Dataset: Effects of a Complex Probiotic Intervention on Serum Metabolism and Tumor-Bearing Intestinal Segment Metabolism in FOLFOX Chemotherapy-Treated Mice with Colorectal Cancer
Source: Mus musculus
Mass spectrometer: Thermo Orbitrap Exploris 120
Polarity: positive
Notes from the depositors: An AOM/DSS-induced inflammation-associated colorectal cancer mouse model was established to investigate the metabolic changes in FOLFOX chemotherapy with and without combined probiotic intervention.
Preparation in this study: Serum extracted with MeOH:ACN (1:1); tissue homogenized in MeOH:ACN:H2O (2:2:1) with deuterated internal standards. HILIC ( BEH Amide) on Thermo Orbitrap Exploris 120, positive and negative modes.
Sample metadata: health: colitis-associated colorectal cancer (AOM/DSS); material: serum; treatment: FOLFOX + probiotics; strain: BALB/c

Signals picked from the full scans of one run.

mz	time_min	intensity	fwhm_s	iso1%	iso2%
74.100	0.15	8.0e4	8	-	-
250.988	0.19	4.5e4	5	-	-
74.099	0.20	2.1e5	6	-	-
527.258	0.22	4.3e5	3	-	-
700.375	0.25	2.1e6	3	-	-
918.755	0.26	3.1e6	3	62	-
992.769	0.26	2.8e6	3	71	-
942.755	0.26	2.2e6	3	73	-
994.784	0.26	2.2e6	3	57	-
894.755	0.26	2.1e6	3	55	-
706.542	0.26	1.9e6	2	-	-
730.540	0.26	7.1e5	5	-	-
367.336	0.27	3.2e6	3	27	-
872.770	0.27	2.2e6	3	-	-
604.462	0.27	2.1e6	3	-	-
339.290	0.27	1.7e6	3	-	-
337.274	0.27	1.6e6	3	-	-
618.478	0.27	1.4e6	3	-	-
870.756	0.27	1.3e6	3	-	-
764.524	0.27	1.3e6	6	-	-
313.274	0.27	1.3e6	3	-	-
1031.815	0.27	9.5e5	3	-	-
748.620	0.27	8.6e5	6	-	-
228.196	0.28	2.1e6	3	-	-
308.295	0.28	1.7e6	3	-	-
99.092	0.28	1.0e6	6	-	-
309.227	0.30	2.1e6	5	-	-
724.528	0.31	2.8e6	4	50	-
733.557	0.31	2.6e6	2	-	-
848.656	0.31	2.3e6	3	75	-
750.541	0.31	1.9e6	5	52	-
770.565	0.31	1.8e6	2	-	-
745.557	0.31	1.5e6	2	-	-
81.619	0.31	1.4e6	3	-	-
90.291	0.31	1.3e6	3	-	-
776.607	0.31	9.5e5	3	-	-
87.398	0.31	7.8e5	3	-	-
84.284	0.31	7.0e5	3	-	-
87.624	0.32	3.0e6	3	-	-
824.658	0.32	2.4e6	3	-	-
